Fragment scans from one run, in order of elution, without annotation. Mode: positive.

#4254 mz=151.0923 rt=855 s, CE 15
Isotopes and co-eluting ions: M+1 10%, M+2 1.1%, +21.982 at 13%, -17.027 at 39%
|Mass|RelativeIntensity|
|:---|:---|
|93.038|8139|
|95.064|6977|
|97.060|8139|
|99.059|3720|
|104.042|9999|
|109.069|9066|
|110.065|6513|
|111.071|6279|
|111.087|4419|
|123.059|6479|
|127.045|4650|
|136.080|3720|

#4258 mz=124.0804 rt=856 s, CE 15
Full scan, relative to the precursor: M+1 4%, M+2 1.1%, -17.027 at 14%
|Mass|RelativeIntensity|
|:---|:---|
|57.504|2435|
|67.548|2179|
|83.053|8700|
|97.340|1922|
|106.764|3845|
|109.044|5258|
|124.081|9999|

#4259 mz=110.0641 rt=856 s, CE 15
|Mass|RelativeIntensity|
|:---|:---|
|58.369|5458|
|67.469|9908|
|70.058|9999|
|75.182|6295|
|96.620|5924|

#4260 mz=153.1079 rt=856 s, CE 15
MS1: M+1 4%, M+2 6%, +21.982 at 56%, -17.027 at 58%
|Mass|RelativeIntensity|
|:---|:---|
|72.072|3332|
|98.064|9999|
|112.081|2778|
|136.082|3750|
|153.109|6816|

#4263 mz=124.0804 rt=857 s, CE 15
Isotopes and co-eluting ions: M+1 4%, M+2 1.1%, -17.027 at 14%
|Mass|RelativeIntensity|
|:---|:---|
|112.068|9999|
|118.493|3591|
|124.079|8725|

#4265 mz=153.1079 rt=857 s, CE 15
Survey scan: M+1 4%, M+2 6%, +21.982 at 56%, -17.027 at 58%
|Mass|RelativeIntensity|
|:---|:---|
|65.072|4201|
|102.039|6757|
|110.064|4594|
|111.061|4470|
|112.082|7026|
|114.097|5312|
|136.080|5390|
|153.106|9999|

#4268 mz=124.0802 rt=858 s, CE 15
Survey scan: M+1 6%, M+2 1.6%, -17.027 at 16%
|Mass|RelativeIntensity|
|:---|:---|
|58.405|5112|
|74.866|6000|
|77.939|3554|
|106.048|9999|
|124.078|6000|

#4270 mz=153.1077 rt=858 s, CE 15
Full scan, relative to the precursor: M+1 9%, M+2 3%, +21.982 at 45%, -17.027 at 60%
|Mass|RelativeIntensity|
|:---|:---|
|98.065|9999|
|112.077|5172|
|122.062|6205|
|136.082|7583|

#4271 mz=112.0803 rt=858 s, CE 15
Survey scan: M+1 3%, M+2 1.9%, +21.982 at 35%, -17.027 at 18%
|Mass|RelativeIntensity|
|:---|:---|
|112.080|8539|
|112.088|9999|

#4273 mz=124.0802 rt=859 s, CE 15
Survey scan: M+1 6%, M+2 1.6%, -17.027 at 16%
|Mass|RelativeIntensity|
|:---|:---|
|84.073|3701|
|124.077|4943|
|124.081|9999|

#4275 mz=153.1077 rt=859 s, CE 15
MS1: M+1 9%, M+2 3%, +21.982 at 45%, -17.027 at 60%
|Mass|RelativeIntensity|
|:---|:---|
|57.901|3916|
|97.055|3962|
|97.961|4716|
|98.064|6982|
|99.043|4885|
|110.071|6225|
|111.085|4150|
|112.070|9242|
|126.096|9999|
|134.065|7548|
|137.064|4904|
|153.108|6601|

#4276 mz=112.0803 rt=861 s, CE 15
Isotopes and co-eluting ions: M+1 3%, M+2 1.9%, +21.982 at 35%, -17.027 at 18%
|Mass|RelativeIntensity|
|:---|:---|
|112.080|9999|

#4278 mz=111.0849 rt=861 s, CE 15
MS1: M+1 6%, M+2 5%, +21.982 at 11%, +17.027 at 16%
|Mass|RelativeIntensity|
|:---|:---|
|55.011|7031|
|60.967|6176|
|61.061|5424|
|66.071|6030|
|66.904|9647|
|66.952|4824|
|67.965|5224|
|69.971|6230|
|78.886|4621|
|80.972|8642|
|84.890|5224|
|85.033|7436|
|97.993|9647|
|98.992|6030|
|103.007|8236|
|104.860|6025|
|108.003|7436|
|111.083|9999|

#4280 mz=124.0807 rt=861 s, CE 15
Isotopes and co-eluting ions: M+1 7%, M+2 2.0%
|Mass|RelativeIntensity|
|:---|:---|
|119.632|3579|
|124.082|9999|

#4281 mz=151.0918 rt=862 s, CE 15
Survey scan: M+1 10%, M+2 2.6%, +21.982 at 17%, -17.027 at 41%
|Mass|RelativeIntensity|
|:---|:---|
|69.037|1837|
|83.053|2347|
|84.072|2245|
|96.049|1938|
|96.072|1832|
|111.072|9999|
|112.069|1428|
|112.107|2347|
|123.072|5102|

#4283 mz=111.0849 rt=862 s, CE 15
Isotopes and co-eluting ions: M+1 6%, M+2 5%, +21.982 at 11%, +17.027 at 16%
|Mass|RelativeIntensity|
|:---|:---|
|111.083|9999|

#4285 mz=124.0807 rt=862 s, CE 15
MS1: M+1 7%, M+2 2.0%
|Mass|RelativeIntensity|
|:---|:---|
|60.946|3501|
|61.039|3999|
|66.029|9999|
|107.055|2375|
|124.078|4370|
|124.084|3818|

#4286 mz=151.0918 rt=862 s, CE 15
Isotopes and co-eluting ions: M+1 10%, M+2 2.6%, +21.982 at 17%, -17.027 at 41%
|Mass|RelativeIntensity|
|:---|:---|
|74.921|1142|
|84.071|1714|
|97.054|2715|
|109.071|9999|
|110.072|2142|
|111.046|1428|
|114.099|2214|
|124.068|1428|
|126.097|5786|
|136.006|3357|
|137.089|2639|

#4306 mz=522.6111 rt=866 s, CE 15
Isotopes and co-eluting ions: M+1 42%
|Mass|RelativeIntensity|
|:---|:---|
|157.116|299|
|161.087|271|
|199.164|244|
|227.199|869|
|263.734|299|
|270.311|756|
|270.318|483|
|298.346|445|
|341.929|223|
|351.765|209|
|385.769|362|
|416.204|278|
|430.402|209|
|472.972|216|
|482.322|376|
|504.218|327|
|509.514|230|
|522.611|9999|

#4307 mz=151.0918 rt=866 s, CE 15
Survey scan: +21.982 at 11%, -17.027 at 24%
|Mass|RelativeIntensity|
|:---|:---|
|95.057|8964|
|98.064|5468|
|108.046|4155|
|109.070|9999|
|110.079|5029|
|110.091|7870|
|114.099|5029|
|126.097|3281|
|126.836|4155|
|151.092|7426|

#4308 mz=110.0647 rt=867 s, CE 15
|Mass|RelativeIntensity|
|:---|:---|
|97.946|3305|
|99.748|1251|
|105.213|3305|
|110.064|9999|

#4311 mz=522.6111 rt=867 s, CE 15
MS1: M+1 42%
|Mass|RelativeIntensity|
|:---|:---|
|144.862|203|
|166.941|257|
|215.130|226|
|227.201|537|
|240.018|249|
|265.268|234|
|270.312|296|
|282.141|210|
|298.344|257|
|329.791|467|
|335.172|366|
|390.224|195|
|397.452|273|
|406.805|296|
|439.784|374|
|455.242|203|
|460.233|265|
|522.611|9999|

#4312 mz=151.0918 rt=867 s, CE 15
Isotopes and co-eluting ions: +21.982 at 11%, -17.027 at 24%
|Mass|RelativeIntensity|
|:---|:---|
|66.026|6674|
|72.072|9999|
|83.053|9999|
|98.064|7172|
|113.084|7187|
|124.082|7499|
|133.067|4938|
|137.103|5312|

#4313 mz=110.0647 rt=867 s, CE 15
|Mass|RelativeIntensity|
|:---|:---|
|70.057|6093|
|83.054|2500|
|96.049|9999|
|110.065|9062|

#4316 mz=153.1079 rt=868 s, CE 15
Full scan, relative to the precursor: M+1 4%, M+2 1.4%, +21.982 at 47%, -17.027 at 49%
|Mass|RelativeIntensity|
|:---|:---|
|109.071|1880|
|114.095|5214|
|124.080|1794|
|135.049|2307|
|137.829|1880|
|141.132|1452|
|153.107|9999|

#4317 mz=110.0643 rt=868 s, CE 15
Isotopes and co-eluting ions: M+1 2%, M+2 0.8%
|Mass|RelativeIntensity|
|:---|:---|
|53.084|7065|
|70.055|6562|
|94.058|9999|
|98.956|7187|

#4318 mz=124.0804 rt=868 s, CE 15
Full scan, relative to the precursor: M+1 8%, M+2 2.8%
|Mass|RelativeIntensity|
|:---|:---|
|97.069|9511|
|111.013|9999|
|124.079|9755|

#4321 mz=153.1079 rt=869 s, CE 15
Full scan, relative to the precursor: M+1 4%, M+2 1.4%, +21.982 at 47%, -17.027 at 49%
|Mass|RelativeIntensity|
|:---|:---|
|74.901|3652|
|81.037|1913|
|84.109|2783|
|103.993|3652|
|109.032|1391|
|110.064|1557|
|112.079|3652|
|114.095|9999|
|121.055|1305|
|136.066|1739|
|153.106|1305|

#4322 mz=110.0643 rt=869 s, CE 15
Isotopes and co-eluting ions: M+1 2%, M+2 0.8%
|Mass|RelativeIntensity|
|:---|:---|
|66.653|7099|
|95.068|8886|
|110.063|9999|

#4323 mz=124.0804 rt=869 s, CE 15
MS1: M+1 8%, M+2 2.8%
|Mass|RelativeIntensity|
|:---|:---|
|69.050|5761|
|78.744|2712|
|96.057|4377|
|114.250|3051|
|124.078|9999|

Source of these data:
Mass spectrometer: Waters SYNAPT G2-S
